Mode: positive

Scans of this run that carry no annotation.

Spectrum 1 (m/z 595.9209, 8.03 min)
strong (>30%): 595.9166 587.4059 461.2578 221.1363 177.1123 133.0873 89.0599
medium (5-30%): 587.8947 311.2973 254.1429

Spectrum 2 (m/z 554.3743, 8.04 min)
strong (>30%): 554.3715
medium (5-30%): 177.1124
weak (<5%): 544.3726 221.1438 199.1306 166.0846 155.0961 146.0942 133.0865 89.0605

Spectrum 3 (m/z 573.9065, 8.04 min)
strong (>30%): 573.9126 571.4210 177.1120 89.0587
medium (5-30%): 565.8901 565.3997 439.2507 232.1242 221.1399 85.1008

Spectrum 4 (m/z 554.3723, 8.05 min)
strong (>30%): 554.3710
weak (<5%): 552.4041 543.8824 543.3895 265.1659 221.1390 199.1262 177.1100 133.0849 89.0588

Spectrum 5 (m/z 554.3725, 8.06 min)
strong (>30%): 554.3709
weak (<5%): 552.4042 551.8928 543.8824 543.3875 221.1370 177.1104 133.0840 102.0674 89.0599

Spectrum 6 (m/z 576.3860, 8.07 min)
strong (>30%): 576.3845
weak (<5%): 574.4150 573.9013 565.8952 565.3891 450.2643 177.1132 166.0889 133.0837 89.0620

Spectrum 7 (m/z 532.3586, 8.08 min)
strong (>30%): 532.3585
weak (<5%): 522.3748 521.8635 221.1371 199.1286 177.1113 146.0885 133.0865 89.0599 87.0469

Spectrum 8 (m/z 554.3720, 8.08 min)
strong (>30%): 554.3733
weak (<5%): 552.3952 551.9003 543.3752 243.1546 188.1019 177.1102 155.0960 133.0873 89.0607

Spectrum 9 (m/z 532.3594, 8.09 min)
strong (>30%): 532.3579
weak (<5%): 530.3685 529.8776 521.3624 395.7276 395.2291 221.1387 177.1122 133.0865 89.0605

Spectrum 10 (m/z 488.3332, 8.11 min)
strong (>30%): 488.3321
weak (<5%): 477.3413 468.7496 243.1583 221.1379 199.1287 177.1132 155.1013 146.0930 89.0604

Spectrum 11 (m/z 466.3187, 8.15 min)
strong (>30%): 466.3167
medium (5-30%): 221.1453 177.1111 155.1017 124.0806 89.0567 80.9478
weak (<5%): 417.1248 107.0851 99.1153

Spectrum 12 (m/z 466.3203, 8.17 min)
strong (>30%): 466.3188
medium (5-30%): 89.0599
weak (<5%): 464.3780 327.1991 310.3019 195.1327 177.1090 166.0851 133.0854 124.0771

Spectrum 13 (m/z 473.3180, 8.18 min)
strong (>30%): 473.3184 417.2541 361.1934 305.1317 249.0642
medium (5-30%): 418.2579 362.8504 362.1948 305.0902 89.0610

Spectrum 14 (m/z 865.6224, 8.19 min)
strong (>30%): 865.6266
weak (<5%): 863.5862 861.6855 840.1309 781.9996 763.4731 688.4501 393.1459 244.1649 120.0807

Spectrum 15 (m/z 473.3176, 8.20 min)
strong (>30%): 473.3195 361.1915 305.1290
medium (5-30%): 418.2646 417.2836 417.2417 362.1968 306.1349 284.8206 249.0624

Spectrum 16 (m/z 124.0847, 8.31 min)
strong (>30%): 124.0863
medium (5-30%): 83.0606

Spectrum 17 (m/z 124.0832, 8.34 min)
strong (>30%): 124.0866
medium (5-30%): 83.0587
weak (<5%): 84.0516

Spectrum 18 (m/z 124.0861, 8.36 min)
strong (>30%): 124.0874
weak (<5%): 108.0677 83.0608

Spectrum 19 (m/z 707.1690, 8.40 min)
strong (>30%): 707.1744
medium (5-30%): 705.5043 689.5172 477.2960 446.2052 370.8832 299.0558 268.9820 192.8954 176.0546

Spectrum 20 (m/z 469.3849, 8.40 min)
strong (>30%): 469.3892 466.5326
medium (5-30%): 467.8331 467.5404 464.7234 273.1237 234.1307 195.1211 184.8940 151.1070

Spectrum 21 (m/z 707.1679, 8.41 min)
strong (>30%): 707.1674
medium (5-30%): 374.1003 373.0994
weak (<5%): 449.1123 447.1129 357.0734 281.0647 223.0636 222.1523 117.0844

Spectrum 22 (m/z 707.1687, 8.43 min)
strong (>30%): 707.1671
medium (5-30%): 705.5048 373.2364 299.0656
weak (<5%): 703.5024 417.9744 299.2826 292.2315 284.8180 190.9223

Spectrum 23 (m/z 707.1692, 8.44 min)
strong (>30%): 707.1695
medium (5-30%): 705.4672 482.7955 449.3636 361.2651 286.0142 226.0589 203.1173
weak (<5%): 700.5627 265.1448

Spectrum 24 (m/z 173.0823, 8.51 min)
strong (>30%): 140.9754 131.9303 130.0634

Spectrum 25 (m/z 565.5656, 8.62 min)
strong (>30%): 565.5733 310.3109 282.2769 281.2946
medium (5-30%): 328.3427 327.3337 311.3124 299.3001 283.2770 157.1049

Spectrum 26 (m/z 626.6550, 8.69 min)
strong (>30%): 623.0285
medium (5-30%): 625.0298 624.0394 623.0969 573.7062 458.9891 308.8420 245.9352 204.9729 190.8992

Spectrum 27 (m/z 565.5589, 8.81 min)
strong (>30%): 565.5667 310.3098 282.2786
medium (5-30%): 327.3391 311.3134 309.3222 299.3068 283.2820 281.2960
weak (<5%): 300.3031

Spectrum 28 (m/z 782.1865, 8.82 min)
strong (>30%): 782.1892
medium (5-30%): 613.0524 374.0967 360.0183 355.0843 299.0737 287.8051 282.1754 259.0197 125.0947

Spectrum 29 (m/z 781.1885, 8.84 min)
strong (>30%): 781.1862
medium (5-30%): 779.6631 778.6836 577.2249 372.1018 299.0632 286.0124 227.0407 221.0843 151.0483

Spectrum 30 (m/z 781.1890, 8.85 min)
strong (>30%): 781.1884
medium (5-30%): 778.0882 579.6568 554.2311 517.0005 443.7875 409.2723 371.0795 299.0583 223.0611
